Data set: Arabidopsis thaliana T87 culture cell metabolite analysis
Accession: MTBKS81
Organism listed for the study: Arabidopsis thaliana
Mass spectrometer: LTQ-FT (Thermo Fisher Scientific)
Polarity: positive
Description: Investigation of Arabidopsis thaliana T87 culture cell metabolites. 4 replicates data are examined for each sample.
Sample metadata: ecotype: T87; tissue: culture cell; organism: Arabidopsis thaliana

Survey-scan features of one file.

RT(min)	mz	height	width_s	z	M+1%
43.04	690.358	8.7e3	9	-	-
43.04	679.438	7.8e3	16	-	-
43.05	1038.559	3.7e4	10	-	-
43.05	718.351	1.4e4	18	-	-
43.05	1410.691	1.2e4	6	1	96
43.05	678.876	9.0e3	6	-	-
43.05	679.477	6.7e3	11	-	-
43.05	687.880	6.1e3	7	-	-
43.07	1395.734	2.3e4	13	-	-
43.07	679.416	2.0e4	14	-	-
43.07	732.303	1.5e4	18	-	-
43.07	295.267	9.6e3	11	-	-
43.07	696.337	9.3e3	13	-	-
43.07	233.788	8.9e3	15	-	-
43.07	696.490	6.7e3	16	-	-
43.08	266.232	1.6e4	6	-	-
43.08	252.217	1.0e4	12	-	-
43.08	698.846	7.7e3	5	-	-
43.08	1379.865	7.2e3	10	-	-
43.10	223.449	6.7e3	10	-	-
43.10	226.799	6.0e3	6	-	-
43.11	348.713	1.9e4	13	-	-
43.11	359.173	1.4e4	6	-	-
43.13	763.344	1.6e4	22	-	-
43.13	769.359	1.4e4	7	-	-
43.13	351.190	8.9e3	18	-	-
43.15	518.325	2.0e4	15	-	-
43.18	593.277	1.1e4	47	-	-
43.22	294.265	3.4e4	5	1	28
43.22	730.540	7.4e3	9	-	-
43.26	207.159	3.6e3	8	-	-
43.27	294.264	4.2e4	25	-	-
43.27	271.188	2.3e4	16	1	22
43.27	704.524	1.1e4	41	-	-
43.30	460.270	8.1e3	11	-	-
43.30	707.463	7.9e3	34	-	-
43.34	437.194	6.4e3	7	-	-
43.35	686.485	7.5e3	39	-	-
43.35	229.141	2.5e3	8	-	-
43.37	688.500	6.9e3	34	-	-
43.39	250.209	5.1e3	8	-	-
43.40	252.216	5.3e3	11	-	-
43.42	594.280	5.6e3	16	-	-
43.47	266.232	1.5e4	20	-	-
43.48	464.681	1.4e4	11	2	32
43.48	710.483	4.0e3	23	-	-
43.48	950.338	3.9e3	13	-	-
43.48	249.208	1.9e3	14	-	-
43.50	464.174	2.8e3	9	-	-
43.52	928.322	4.5e3	13	1	58
43.52	464.178	3.7e3	9	-	-
43.53	294.264	4.5e4	86	-	-
43.53	928.355	3.4e4	13	1	53
43.58	252.217	9.7e3	78	-	-
43.60	702.508	9.8e3	41	-	-
43.61	1300.717	8.5e3	19	3	125
43.61	708.490	3.7e3	25	-	-
43.65	223.448	3.0e3	5	-	-
43.66	976.287	6.6e3	6	-	-
43.66	684.416	3.6e3	10	-	-
43.70	1301.386	8.6e3	28	-	-
43.71	703.511	5.8e3	8	-	-
43.71	711.497	5.2e3	11	-	-
43.73	664.464	4.7e3	7	-	-
43.74	709.480	7.6e3	36	-	-
43.78	207.159	4.0e3	6	-	-
43.79	728.523	4.9e3	31	-	-
43.83	351.186	7.7e3	14	-	-
43.84	391.285	7.6e3	6	-	-
43.86	769.359	1.0e4	17	-	-
43.87	232.141	1.3e4	9	-	-
43.87	1045.541	1.1e4	10	2	125
43.87	699.426	1.1e4	15	-	-
43.87	233.789	1.0e4	7	-	-
43.87	704.381	7.8e3	12	-	-
43.87	698.404	7.3e3	13	-	-
43.87	696.469	5.0e3	14	-	-
43.87	696.366	4.7e3	14	-	-
43.89	518.341	3.3e4	11	-	-
43.89	717.347	2.9e4	13	1	36
43.89	339.692	2.3e4	11	2	30
43.89	1360.788	1.9e4	8	-	-
43.89	350.681	1.7e4	15	-	-
43.89	1380.678	1.3e4	10	1	40
43.89	1395.736	1.1e4	10	-	-
43.89	682.400	1.0e4	11	-	-
43.89	233.793	1.0e4	10	-	-
43.89	226.465	1.0e4	6	3	49
43.89	232.137	9.3e3	10	-	-
43.89	678.900	8.9e3	10	-	-
43.89	1378.820	7.9e3	6	-	-
43.89	687.382	6.4e3	8	-	-
43.89	701.325	6.2e3	11	-	-
43.89	679.434	6.1e3	11	-	-
43.89	258.669	5.5e3	13	-	-
43.89	681.377	5.4e3	9	-	-
43.89	701.306	3.4e3	7	-	-
43.90	294.264	2.7e4	5	-	-
43.90	518.325	2.5e4	15	1	38
43.90	706.853	1.5e4	7	-	-
43.90	701.400	9.2e3	15	-	-
43.90	226.463	8.5e3	13	3	58
43.90	499.326	8.4e3	11	-	-
43.90	355.279	5.8e3	15	-	-
43.90	679.339	5.5e3	11	-	-
43.90	696.343	5.0e3	14	-	-
43.92	661.381	4.6e4	11	1	44
43.92	1037.556	2.8e4	9	2	101
43.92	350.683	1.8e4	14	2	41
43.92	1377.761	1.6e4	7	-	-
43.92	678.888	1.4e4	7	-	-
43.92	689.891	8.9e3	7	2	64
43.92	724.427	6.7e3	7	-	-
43.92	698.846	5.6e3	6	-	-
43.92	689.857	5.5e3	7	-	-
43.92	679.327	4.6e3	11	-	-
43.93	698.365	5.4e4	11	2	67
43.93	350.686	4.7e4	14	2	33
43.93	348.211	3.5e4	14	2	34
43.93	348.205	2.9e4	12	2	31
43.93	355.284	2.7e4	10	1	33
43.93	687.401	2.5e4	8	2	67
43.93	348.203	2.4e4	11	2	37
43.93	517.327	1.4e4	9	-	-
43.93	232.140	1.3e4	13	3	34
43.93	732.303	1.3e4	11	-	-
43.93	233.791	1.1e4	12	-	-
43.93	226.464	1.0e4	12	-	-
43.93	687.414	8.9e3	8	-	-
43.93	689.867	6.4e3	10	2	91
43.93	459.918	6.0e3	10	-	-
43.93	379.686	5.6e3	6	-	-
43.93	687.887	5.0e3	8	-	-
43.93	1380.904	3.8e3	7	-	-
43.95	339.696	5.1e4	12	2	36
43.95	339.698	2.6e4	12	2	35
43.95	689.879	2.1e4	9	2	72
43.95	350.690	1.8e4	14	2	34
43.95	232.142	1.4e4	10	3	31
43.95	232.138	1.4e4	13	3	32
43.95	339.690	1.3e4	13	2	51
43.95	233.790	1.1e4	11	-	-
43.95	226.466	1.1e4	10	-	-
43.95	740.444	8.3e3	7	-	-
43.95	348.705	8.0e3	12	-	-
43.95	226.461	5.9e3	10	-	-
43.95	458.267	5.0e3	5	-	-
43.95	678.875	4.7e3	8	-	-
43.97	681.397	4.3e4	13	-	-
43.97	725.453	1.9e4	12	-	-
43.97	763.343	1.6e4	13	1	53
43.97	706.351	1.6e4	10	-	-
43.97	661.362	7.1e3	7	-	-
43.97	697.446	4.9e3	14	-	-
43.97	232.472	4.7e3	11	-	-
43.98	233.794	7.6e3	7	-	-
44.00	759.331	8.9e3	7	-	-
44.01	295.267	7.8e3	13	-	-
44.01	519.344	4.9e3	6	-	-
44.04	232.142	6.1e3	4	-	-
44.06	359.172	8.4e3	18	-	-
44.08	266.232	1.7e4	69	-	-
44.08	1189.672	6.5e3	5	-	-
44.08	223.453	5.8e3	7	-	-
44.11	391.284	6.7e3	9	-	-
44.12	295.267	7.0e3	15	-	-
44.14	511.288	2.2e4	9	1	19
44.16	489.307	1.1e4	12	-	-
44.16	728.524	4.8e3	19	-	-
44.16	272.191	4.2e3	8	-	-
44.16	511.278	2.8e3	6	-	-
44.17	506.333	2.7e4	10	1	26
44.19	620.438	5.0e3	16	-	-
44.19	506.322	4.1e3	10	-	-
44.20	471.296	8.2e3	12	-	-
44.22	593.277	4.6e3	14	-	-
44.24	730.539	5.9e3	33	-	-
44.24	512.292	4.2e3	6	-	-
44.25	712.500	4.0e3	4	-	-
44.27	710.482	4.8e3	11	-	-
44.27	207.159	4.2e3	25	-	-
44.30	685.462	3.0e3	7	-	-
44.32	295.267	7.2e3	17	-	-
44.32	272.191	3.7e3	17	-	-
44.38	391.285	5.0e3	18	-	-
44.40	310.181	5.4e3	8	-	-
44.40	250.209	4.9e3	35	-	-
44.40	687.292	4.6e3	6	-	-
44.40	294.267	4.3e3	21	-	-
44.40	312.663	2.2e3	6	-	-
44.42	625.321	5.1e4	13	1	35
44.42	310.183	5.1e3	10	-	-
44.42	1227.657	4.5e3	7	-	-
44.42	310.185	2.8e3	7	-	-
44.43	423.275	3.6e4	12	1	28
44.43	625.304	6.4e3	11	-	-
44.45	620.349	7.4e3	12	1	45
44.45	733.478	3.4e3	37	-	-
44.45	211.638	2.5e3	7	-	-
44.47	522.283	7.3e3	11	-	-
